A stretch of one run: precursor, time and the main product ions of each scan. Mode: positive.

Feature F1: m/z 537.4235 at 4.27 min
strong (>30%): 537.4295 59.0618
medium (5-30%): 343.2939 282.0612 195.0380
weak (<5%): 417.1546 281.0488 89.0598

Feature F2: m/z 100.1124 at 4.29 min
strong (>30%): 100.1140 83.0868 55.0572
medium (5-30%): 53.0418

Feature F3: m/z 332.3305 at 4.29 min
strong (>30%): 332.3323
medium (5-30%): 274.0315 240.2919 240.2683 149.0630 119.0845 91.0556
weak (<5%): 273.0138 223.0728 207.0311 149.1335 138.0953 105.0360

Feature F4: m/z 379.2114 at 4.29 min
strong (>30%): 345.3161 280.0988 279.0973 258.9428 256.9706 238.8688 214.9555 154.9342 149.0218 100.1171
medium (5-30%): 297.0005 258.9798 258.9639 249.0738 217.0121 201.0407 198.9568 185.0963 83.0880 73.0681
weak (<5%): 55.0600

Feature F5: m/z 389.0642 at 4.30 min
strong (>30%): 195.0356 116.9676
medium (5-30%): 389.0654 371.0550 134.9789
weak (<5%): 329.0067 152.9894

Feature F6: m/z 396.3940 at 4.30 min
strong (>30%): 396.3938 379.2137 149.0231 59.0621
medium (5-30%): 379.3059 336.3296 261.1491 249.0750 121.0281 113.1352 101.0611 71.0877
weak (<5%): 379.2781 379.2387 337.3224 319.3014 309.0369 119.0662 113.0588 100.1151 57.0723 55.0561

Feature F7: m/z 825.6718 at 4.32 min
strong (>30%): 825.6788 541.3938
medium (5-30%): 808.6447 291.2160 233.1756 175.1333
weak (<5%): 349.2604 117.0924

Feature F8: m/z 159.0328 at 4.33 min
strong (>30%): 98.9758
medium (5-30%): 100.1111 71.9534 54.9885
weak (<5%): 141.0915 98.0993 97.0648 95.0880 81.0708 56.9650 55.0683 55.0567

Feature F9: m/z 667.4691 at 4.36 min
strong (>30%): 667.4609
medium (5-30%): 195.0388 59.0627
weak (<5%): 607.2427 580.4473 553.7399 545.0844 543.2324 431.4094 431.3921 238.1644

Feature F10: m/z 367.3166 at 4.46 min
strong (>30%): 367.3192 309.0359
medium (5-30%): 340.0821 280.0984 263.0108 220.9729 195.0430 59.0621
weak (<5%): 175.1472 149.0239 100.1099

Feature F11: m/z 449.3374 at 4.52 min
strong (>30%): 449.3377 59.0623
medium (5-30%): 386.3591 255.0028 195.0348 111.0935
weak (<5%): 125.1062 111.0179

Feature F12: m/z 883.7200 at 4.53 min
strong (>30%): 883.7145 866.6904 599.4332
medium (5-30%): 233.1756 175.1307
weak (<5%): 823.4709 349.2589 291.2197 117.0903

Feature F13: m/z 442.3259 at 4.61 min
strong (>30%): 360.3189
medium (5-30%): 425.3211 104.9921
weak (<5%): 407.3875 384.3098

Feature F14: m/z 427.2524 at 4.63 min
strong (>30%): 427.2469
medium (5-30%): 247.0648 178.9999 164.9842
weak (<5%): 355.8676 345.1482 329.1445 324.3275 279.0985 263.0528 261.0764 232.9834 210.9814 205.0162 194.9947 180.9792 176.9850 89.0782 88.0758

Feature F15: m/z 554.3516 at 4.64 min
strong (>30%): 217.0172
medium (5-30%): 554.3516
weak (<5%): 371.1005 360.3216

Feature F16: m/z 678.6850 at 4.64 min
strong (>30%): 678.6805 341.3496 340.3462 339.3426 338.3399
medium (5-30%): 341.0952 323.3204 322.3168 304.3067
weak (<5%): 324.3243 321.3128 305.3141

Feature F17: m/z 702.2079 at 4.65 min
strong (>30%): 702.2088 445.1171 429.0863 371.0991 355.0697 341.0167
medium (5-30%): 667.1857 667.1595 519.1414 503.1075 297.0796 281.0474 266.9996 223.0621 149.0459
weak (<5%): 651.1459 389.1180 371.1345 364.3497 315.0905 207.0283 147.0679

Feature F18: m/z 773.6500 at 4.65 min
strong (>30%): 773.6402 436.3071
medium (5-30%): 419.3174 376.2854
weak (<5%): 454.3136 184.0733

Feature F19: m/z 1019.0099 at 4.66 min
strong (>30%): 681.6827 344.3486
medium (5-30%): 1019.0161
weak (<5%): 343.3484

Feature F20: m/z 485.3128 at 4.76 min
strong (>30%): 485.3162 351.2558
medium (5-30%): 425.2954 369.2642
weak (<5%): 425.3282 369.2799 350.1418

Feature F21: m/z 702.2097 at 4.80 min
strong (>30%): 702.2069 445.1175 429.0868 371.1013 355.0683
medium (5-30%): 667.1793 644.2916 643.2867 519.1355 341.0181 297.0822 281.0519 266.9986 223.0638 207.0334
weak (<5%): 651.1345 463.1254 359.0236 324.9834 315.0973 285.0267 221.0836

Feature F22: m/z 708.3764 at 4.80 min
strong (>30%): 708.3753
medium (5-30%): 621.3082 88.0772
weak (<5%): 706.1121 565.2450 509.1846

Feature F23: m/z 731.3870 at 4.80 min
strong (>30%): 731.3890 111.0918
medium (5-30%): 621.3033 453.1170 184.0731
weak (<5%): 643.2850 133.0893

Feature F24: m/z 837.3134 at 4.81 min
strong (>30%): 837.3160 643.2909
medium (5-30%): 217.0178
weak (<5%): 777.2213

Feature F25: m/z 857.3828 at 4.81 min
strong (>30%): 857.3831 672.5054 237.0835
medium (5-30%): 195.0361
weak (<5%): 643.2950 116.9686

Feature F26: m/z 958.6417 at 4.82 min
strong (>30%): 958.6408 621.3083
medium (5-30%): 565.2440 509.1835
weak (<5%): 335.1763

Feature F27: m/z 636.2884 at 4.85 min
strong (>30%): 621.3200
medium (5-30%): 619.2844 556.4281 522.9517 522.9323 510.9347 509.1848 453.1371 341.2972 301.1179
weak (<5%): 335.1807 100.1196

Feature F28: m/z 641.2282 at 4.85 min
strong (>30%): 624.3165
medium (5-30%): 623.3127 568.2546 567.2526 512.1921 511.1892
weak (<5%): 510.1858 456.1299 455.1275

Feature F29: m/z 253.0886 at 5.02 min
strong (>30%): 195.0357 116.9681 59.0629
medium (5-30%): 253.0887 134.9782
weak (<5%): 152.9885 114.9519 88.9372

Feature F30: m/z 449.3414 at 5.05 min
strong (>30%): 449.3429 59.0629
medium (5-30%): 431.3694 372.9866 368.3484 255.0052 195.0394 116.9698
weak (<5%): 414.3408 290.9537 273.0117 263.2366 196.0439 196.0321 134.9835

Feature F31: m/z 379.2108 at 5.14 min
strong (>30%): 280.0978 214.9514 149.0268
medium (5-30%): 336.2717 279.0958 279.0851 258.9615 258.9375 256.9609 232.0771 217.0144 101.0633
weak (<5%): 202.0498 172.9408

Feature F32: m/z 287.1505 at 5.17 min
strong (>30%): 270.2675 252.2072 214.1666 166.9977 128.9515 119.0893 116.9694 113.0570 59.0636
medium (5-30%): 227.0168 106.9698

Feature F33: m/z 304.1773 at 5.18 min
strong (>30%): 113.0597
medium (5-30%): 304.1773 287.1445 199.1715 69.0358
weak (<5%): 287.1660 262.9843 203.0228 159.0387 98.9753

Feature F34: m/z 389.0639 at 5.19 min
strong (>30%): 195.0355
medium (5-30%): 389.0639 371.0541 116.9680
weak (<5%): 152.9894 134.9785

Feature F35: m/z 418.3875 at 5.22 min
strong (>30%): 401.3660 383.3548
medium (5-30%): 401.3352 309.3157 256.9664 81.0731
weak (<5%): 327.3422 312.8481 123.1169 117.0546 109.1038 95.0849 59.0656 57.0729

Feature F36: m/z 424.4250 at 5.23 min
strong (>30%): 424.4211 59.0625
medium (5-30%): 407.3456 407.3250 239.1461 177.1120 149.0239 89.0596
weak (<5%): 325.2754 230.2435 153.0033 133.0838 59.0830

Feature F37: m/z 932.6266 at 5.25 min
strong (>30%): 932.6231 915.5894 872.4792 859.5338 841.5257 259.1683
medium (5-30%): 898.5542 897.5923 897.5548 873.4725 859.5029 803.4596 785.4444 691.3368 637.4194 503.2091 503.1873
weak (<5%): 897.6551 896.4778 872.5243 803.4995 785.4912

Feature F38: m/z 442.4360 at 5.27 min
strong (>30%): 442.4414 384.3059 59.0624
medium (5-30%): 425.3936 425.3674 407.2676
weak (<5%): 384.3308 368.3600

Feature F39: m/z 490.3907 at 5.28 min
strong (>30%): 490.3878 455.3553 100.1129
medium (5-30%): 195.0366 116.9674

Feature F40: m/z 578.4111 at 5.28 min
strong (>30%): 195.0371
medium (5-30%): 578.4040 461.3869 256.9316 116.9690
weak (<5%): 481.3968 184.0733

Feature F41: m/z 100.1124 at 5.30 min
strong (>30%): 100.1142 83.0870 55.0570
weak (<5%): 53.0417

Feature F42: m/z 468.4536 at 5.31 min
strong (>30%): 283.1731 59.0622
medium (5-30%): 451.3433 433.4060 274.1800 152.9990 133.0872 127.1112 116.9682
weak (<5%): 89.0605

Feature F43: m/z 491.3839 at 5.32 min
strong (>30%): 491.3827 59.0624
medium (5-30%): 195.0392 100.1122
weak (<5%): 101.1136

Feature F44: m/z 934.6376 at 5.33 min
strong (>30%): 934.6377 749.4250
medium (5-30%): 805.4869 731.4138 693.3622 675.3525 637.2995 619.2883 581.2380 563.2265 527.2990 471.2363 415.1749
weak (<5%): 931.6428 917.6163 899.6010 861.5472 843.5385 787.4747 639.4246 583.3621 219.1735

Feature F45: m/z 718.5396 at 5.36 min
strong (>30%): 718.5466 575.4916 282.2782
medium (5-30%): 701.5256 700.5098 603.5317 577.5162 574.4966 573.4882 482.4224 339.2990 185.0757 184.0739
weak (<5%): 701.4837 575.5145 413.3303 337.2736 311.2551 308.2903 281.2609 121.0991 100.1108

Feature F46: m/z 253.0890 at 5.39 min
strong (>30%): 195.0356 116.9680 59.0627
medium (5-30%): 253.0886 134.9781
weak (<5%): 152.9876 114.9522 88.9374

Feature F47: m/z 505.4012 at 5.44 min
strong (>30%): 505.4006 195.0331
medium (5-30%): 487.3893 59.0625

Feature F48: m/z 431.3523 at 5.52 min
strong (>30%): 431.3516
medium (5-30%): 237.0829 195.0354 167.0701 116.9673
weak (<5%): 413.3409 403.3451 235.1375 217.1227 207.1017 203.1058 193.0831 189.1230 181.0863 177.0935 167.0955 166.0941 165.0918 165.0550 151.0768 137.0582 134.9793

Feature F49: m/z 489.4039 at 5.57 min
strong (>30%): 489.4033
medium (5-30%): 431.3514 379.2936 237.0853 195.0352 59.0614
weak (<5%): 487.8752 232.9822 149.0997 134.9783 89.0604

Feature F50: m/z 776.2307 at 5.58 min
strong (>30%): 776.2308 371.1010 355.0705
medium (5-30%): 741.1965 519.1365 503.1078 445.1189 429.0872 341.0171 297.0809 281.0508 266.9993 223.0639
weak (<5%): 591.5282 415.0358 389.1209 369.9251 324.9910 299.0599 221.0856 207.0291 184.0741

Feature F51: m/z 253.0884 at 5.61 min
strong (>30%): 195.0361 116.9679 59.0628
medium (5-30%): 253.0909
weak (<5%): 152.9875 134.9790 114.9524 88.9369

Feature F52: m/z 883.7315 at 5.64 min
strong (>30%): 469.3631 469.3282 437.3578
medium (5-30%): 698.5125
weak (<5%): 689.5680 689.5369 184.0725

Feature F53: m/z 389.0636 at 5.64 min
strong (>30%): 195.0365 116.9681
medium (5-30%): 389.0656 371.0553
weak (<5%): 152.9889 134.9785

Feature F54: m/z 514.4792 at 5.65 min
strong (>30%): 514.4835 100.1122
medium (5-30%): 454.4036 452.4021 380.3008 380.2878 115.0408
weak (<5%): 496.3646 456.3537 379.2942 199.0954 195.0333 119.0872 89.0579 85.0276 83.0887 83.0822

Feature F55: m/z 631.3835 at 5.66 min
strong (>30%): 631.3757 572.3787 217.0159
medium (5-30%): 534.0211 437.3560 368.2520 253.0895 195.0362
weak (<5%): 59.0610

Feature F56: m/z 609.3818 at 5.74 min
strong (>30%): 609.3766
medium (5-30%): 591.4642 184.0747 59.0625
weak (<5%): 574.4465 415.2080 383.1338 258.1076 195.0363 185.0887 185.0744 116.9721 104.1073

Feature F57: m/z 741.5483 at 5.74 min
strong (>30%): 741.5481
medium (5-30%): 682.4732 558.4835 552.5065
weak (<5%): 724.5067 724.4275 551.5030 195.0293 184.0772

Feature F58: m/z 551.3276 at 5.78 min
strong (>30%): 551.3209 495.2635 439.2166 439.1969 383.1388 327.0790
medium (5-30%): 495.3261 327.0185 312.2634 195.0369 123.1151
weak (<5%): 464.4453

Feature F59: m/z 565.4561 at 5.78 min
strong (>30%): 565.4567 371.0541 195.0364
medium (5-30%): 489.3938 429.3761 329.0085 116.9681 59.0619
weak (<5%): 563.7593 548.4116 547.4650 505.4308 429.4119 353.0461 311.0091 310.9928 268.9616

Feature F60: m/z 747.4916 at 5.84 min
strong (>30%): 747.5004
medium (5-30%): 730.5789 730.5568 689.5590 621.4814 606.5619 604.5441 599.5020 576.5173 576.5035 575.4990 561.5158 309.3147 309.2943 308.2978 184.0734
weak (<5%): 729.5709 588.5345 465.3487 313.2883 310.3056 185.0775

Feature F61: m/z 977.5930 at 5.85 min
strong (>30%): 783.5657 627.5338
medium (5-30%): 977.5948 919.5388 782.5646 781.5692 341.3064 253.0890 195.0372
weak (<5%): 783.6228 625.5300 583.3400 395.3167 361.2679 339.2959 203.1772 184.0751

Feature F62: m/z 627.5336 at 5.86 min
strong (>30%): 627.5336
medium (5-30%): 609.4645 497.4134 341.3048
weak (<5%): 420.3832 395.3093 378.3746 349.3465 269.2264 203.1783 149.0756 119.0847

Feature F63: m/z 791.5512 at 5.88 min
strong (>30%): 791.5499 606.5431 605.5369 604.5363
weak (<5%): 603.5260

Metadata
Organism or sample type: Mus musculus
Treatment: control diet
Strain: BL6 (C57BL/6J)
Genotype: db/+ heterozygote
Time: 36 weeks of age
Method: QTOF positive mode
Material: sciatic nerve
Study: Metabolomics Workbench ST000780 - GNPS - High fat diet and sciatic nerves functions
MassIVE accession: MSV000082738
